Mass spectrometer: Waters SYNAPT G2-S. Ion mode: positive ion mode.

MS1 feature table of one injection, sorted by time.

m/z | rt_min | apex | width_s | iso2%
74.090 | 3.34 | 6.1e1 | 4 | -
219.933 | 3.34 | 2.3e2 | 3 | -
99.963 | 3.34 | 1.2e2 | 10 | -
186.896 | 3.34 | 9.2e1 | 3 | -
192.935 | 3.35 | 2.0e2 | 5 | -
156.957 | 3.35 | 1.9e2 | 7 | -
138.981 | 3.35 | 1.7e2 | 4 | -
183.090 | 3.35 | 9.3e1 | 6 | -
214.914 | 3.39 | 2.6e2 | 12 | -
124.949 | 3.39 | 1.8e2 | 5 | -
192.945 | 3.39 | 1.7e2 | 7 | -
200.142 | 3.40 | 3.6e2 | 7 | -
140.995 | 3.40 | 1.5e2 | 7 | -
268.905 | 3.40 | 1.2e2 | 7 | -
246.856 | 3.40 | 1.1e2 | 5 | -
177.120 | 3.40 | 1.0e2 | 5 | -
134.020 | 3.40 | 8.3e1 | 9 | -
194.112 | 3.41 | 2.7e2 | 6 | -
114.959 | 3.41 | 2.4e2 | 9 | -
174.142 | 3.41 | 2.2e2 | 2 | -
127.972 | 3.42 | 4.2e2 | 7 | -
199.177 | 3.42 | 1.8e2 | 9 | -
192.143 | 3.42 | 1.5e2 | 4 | -
78.978 | 3.42 | 1.3e2 | 17 | -
214.138 | 3.42 | 1.3e2 | 3 | -
152.972 | 3.42 | 7.6e1 | 7 | -
204.959 | 3.42 | 5.1e1 | 5 | -
101.958 | 3.42 | 1.7e2 | 3 | -
181.103 | 3.42 | 1.0e2 | 5 | -
70.934 | 3.42 | 9.8e1 | 5 | -
184.879 | 3.43 | 1.5e2 | 4 | -
116.925 | 3.43 | 5.7e1 | 6 | -
100.925 | 3.44 | 2.1e2 | 4 | -
279.863 | 3.44 | 1.2e2 | 6 | -
131.944 | 3.44 | 7.0e1 | 2 | -
268.909 | 3.45 | 2.1e2 | 7 | -
86.010 | 3.45 | 1.2e2 | 2 | -
111.961 | 3.45 | 3.3e2 | 6 | -
149.017 | 3.45 | 3.0e2 | 4 | -
102.006 | 3.45 | 2.7e2 | 6 | -
154.977 | 3.45 | 2.4e2 | 6 | -
219.054 | 3.45 | 1.6e2 | 10 | -
141.929 | 3.45 | 1.2e2 | 8 | -
162.931 | 3.45 | 8.3e1 | 7 | -
193.117 | 3.45 | 8.1e1 | 2 | -
99.960 | 3.45 | 5.6e1 | 2 | -
197.124 | 3.46 | 2.0e2 | 6 | -
122.053 | 3.46 | 1.9e2 | 14 | -
92.993 | 3.46 | 1.2e2 | 4 | -
214.135 | 3.47 | 1.8e2 | 2 | -
274.877 | 3.47 | 7.0e1 | 4 | -
140.962 | 3.47 | 3.5e2 | 2 | -
177.943 | 3.47 | 2.1e2 | 8 | -
130.002 | 3.47 | 2.1e2 | 7 | -
105.027 | 3.47 | 1.8e2 | 6 | -
195.996 | 3.47 | 1.0e2 | 2 | -
86.946 | 3.47 | 6.7e1 | 3 | -
184.988 | 3.48 | 3.2e2 | 3 | -
209.978 | 3.48 | 1.9e2 | 4 | -
141.977 | 3.48 | 1.8e2 | 10 | -
138.959 | 3.49 | 1.2e2 | 3 | -
250.951 | 3.49 | 8.5e1 | 2 | -
135.984 | 3.50 | 2.0e2 | 5 | -
187.123 | 3.50 | 1.6e2 | 4 | -
192.944 | 3.50 | 1.5e2 | 8 | -
192.932 | 3.50 | 1.3e2 | 4 | -
296.903 | 3.50 | 9.7e1 | 3 | -
186.895 | 3.50 | 6.0e1 | 6 | -
163.034 | 3.50 | 2.6e2 | 2 | -
125.979 | 3.50 | 2.2e2 | 6 | -
136.913 | 3.50 | 2.0e2 | 4 | -
176.979 | 3.50 | 1.6e2 | 6 | -
114.955 | 3.50 | 1.1e2 | 7 | -
204.961 | 3.50 | 1.0e2 | 4 | -
94.954 | 3.50 | 8.4e1 | 5 | -
161.007 | 3.51 | 2.4e2 | 3 | -
284.238 | 3.51 | 1.4e2 | 6 | -
92.959 | 3.51 | 1.2e2 | 8 | -
143.953 | 3.51 | 9.6e1 | 7 | -
154.983 | 3.51 | 8.2e1 | 6 | -
137.959 | 3.52 | 2.3e2 | 4 | -
179.060 | 3.52 | 9.9e1 | 8 | -
181.104 | 3.53 | 2.4e2 | 2 | -
192.141 | 3.53 | 1.6e2 | 6 | -
116.969 | 3.53 | 2.5e2 | 7 | -
98.964 | 3.53 | 2.2e2 | 5 | -
99.962 | 3.53 | 1.8e2 | 10 | -
127.951 | 3.53 | 1.2e2 | 2 | -
70.935 | 3.53 | 9.3e1 | 3 | -
135.072 | 3.54 | 8.7e1 | 5 | -
312.327 | 3.55 | 1.8e2 | 4 | -
140.996 | 3.55 | 1.2e2 | 3 | -
279.865 | 3.55 | 1.1e2 | 2 | -
152.973 | 3.55 | 9.1e1 | 9 | -
219.933 | 3.55 | 8.4e1 | 5 | -
204.112 | 3.56 | 1.7e2 | 6 | -
384.272 | 3.56 | 1.4e2 | 5 | -
199.144 | 3.56 | 1.2e2 | 4 | -
413.273 | 3.56 | 2.8e2 | 3 | -
134.935 | 3.60 | 2.8e2 | 7 | -
